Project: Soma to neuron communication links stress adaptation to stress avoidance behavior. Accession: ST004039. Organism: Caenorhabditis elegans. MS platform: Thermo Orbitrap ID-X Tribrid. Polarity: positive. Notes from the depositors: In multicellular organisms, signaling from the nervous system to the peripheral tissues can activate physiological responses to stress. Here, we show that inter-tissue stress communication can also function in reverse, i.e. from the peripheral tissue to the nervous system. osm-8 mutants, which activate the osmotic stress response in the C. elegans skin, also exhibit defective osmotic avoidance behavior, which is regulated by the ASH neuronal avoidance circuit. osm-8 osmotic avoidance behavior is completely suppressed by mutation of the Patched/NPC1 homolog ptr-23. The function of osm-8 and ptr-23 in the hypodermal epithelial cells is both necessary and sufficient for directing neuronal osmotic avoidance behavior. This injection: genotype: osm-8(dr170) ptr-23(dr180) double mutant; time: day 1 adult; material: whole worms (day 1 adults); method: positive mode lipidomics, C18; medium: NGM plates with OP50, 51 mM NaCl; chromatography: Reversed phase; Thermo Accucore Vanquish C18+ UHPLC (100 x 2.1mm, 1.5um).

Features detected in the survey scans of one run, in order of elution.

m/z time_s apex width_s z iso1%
438.3787 1236 4.2e5 216 - -
420.2953 1236 2.0e5 40 - -
992.8631 1238 1.5e6 11 1 92
811.6787 1238 6.9e5 6 1 61
666.6384 1238 4.1e5 11 - -
838.6966 1238 3.7e5 12 - -
400.2691 1238 2.5e5 29 - -
536.3426 1238 1.3e5 143 - -
962.8154 1239 1.4e6 9 1 63
734.7016 1239 1.1e6 8 1 65
749.7156 1239 6.5e5 9 - -
1018.8780 1239 4.3e5 6 1 83
863.7083 1239 4.0e5 8 1 58
1004.8644 1239 3.7e5 6 - -
875.7098 1239 3.2e5 9 - -
464.3214 1239 2.9e5 44 - -
852.8009 1241 8.9e5 6 1 57
1007.8821 1241 7.6e5 8 - -
824.7595 1242 8.9e5 8 - -
825.6944 1242 5.8e5 6 1 59
976.8312 1242 3.5e5 17 - -
889.7245 1242 2.5e5 8 - -
371.3155 1242 1.3e5 11 - -
748.7174 1244 9.1e5 6 - -
837.6931 1244 7.2e5 12 - -
284.2946 1244 2.3e5 95 - -
494.4109 1244 1.9e5 32 - -
790.8006 1245 1.3e6 6 1 74
804.8162 1245 1.1e6 6 1 48
720.7226 1245 1.0e6 8 1 71
696.6866 1245 5.9e5 5 - -
766.7644 1245 5.3e5 6 - -
748.7531 1245 2.9e5 6 - -
838.7768 1247 1.4e6 6 - -
994.8786 1247 1.4e6 11 1 83
694.6705 1247 6.8e5 5 1 47
385.3463 1247 2.8e5 365 - -
851.7089 1248 6.7e5 9 1 63
702.5359 1250 3.0e5 37 1 38
977.8341 1250 1.8e5 15 - -
334.1859 1250 1.7e5 12 - -
394.3524 1250 1.4e5 79 - -
851.7896 1252 1.4e6 5 - -
964.8306 1252 1.4e6 6 1 55
1006.8786 1252 9.0e5 9 - -
962.8161 1252 8.4e5 9 1 85
867.8191 1252 8.3e5 15 1 38
1021.8980 1252 6.6e5 6 - -
468.3892 1252 3.6e5 393 - -
710.7012 1252 1.6e5 6 - -
839.7095 1253 8.4e5 5 1 44
549.4872 1253 2.8e5 9 - -
764.7493 1255 7.5e5 11 - -
659.5133 1255 1.8e5 163 - -
736.7175 1256 1.5e6 6 1 57
996.8944 1256 1.3e6 8 1 79
806.7959 1256 1.2e6 5 1 62
820.8109 1256 9.3e5 9 - -
1008.8927 1256 7.8e5 15 1 64
881.8332 1256 7.6e5 14 1 33
853.7238 1256 5.4e5 12 1 48
502.3163 1256 1.8e5 24 - -
953.8343 1258 7.9e5 11 - -
860.7257 1258 5.1e5 9 - -
886.8600 1258 3.8e5 6 - -
716.5511 1258 1.7e5 12 - -
709.6893 1259 1.6e6 6 - -
778.7644 1259 7.7e5 6 - -
865.7251 1259 6.1e5 8 1 68
575.5027 1259 4.5e5 6 - -
1022.9078 1259 2.4e5 23 1 77
746.5621 1261 1.6e5 268 - -
497.4240 1261 1.4e5 87 - -
879.7401 1262 5.5e5 6 1 71
464.3217 1262 1.7e5 15 - -
894.7600 1264 3.3e5 11 - -
520.3478 1264 1.8e5 17 - -
867.7403 1265 6.3e5 9 1 48
895.8511 1267 7.8e5 9 1 27
968.8633 1267 7.8e5 8 1 78
1010.9099 1267 7.7e5 8 1 83
863.7340 1267 5.5e5 8 - -
952.8304 1268 1.3e6 18 - -
909.8666 1268 9.7e5 12 1 26
881.7550 1268 4.6e5 9 - -
1024.9256 1268 4.4e5 8 1 73
967.8505 1268 4.2e5 8 - -
483.4084 1268 2.1e5 66 - -
893.7552 1270 6.3e5 9 - -
889.7463 1270 5.0e5 9 - -
979.8499 1270 1.6e5 12 - -
585.4766 1270 1.5e5 63 - -
736.7175 1271 1.4e6 5 - -
908.8052 1271 1.9e5 9 - -
601.4715 1271 1.3e5 92 - -
952.8559 1273 6.5e5 8 1 68
907.7710 1273 5.4e5 8 - -
374.2535 1273 1.4e5 28 - -
896.8053 1274 3.3e5 8 - -
571.4608 1274 2.3e5 166 - -
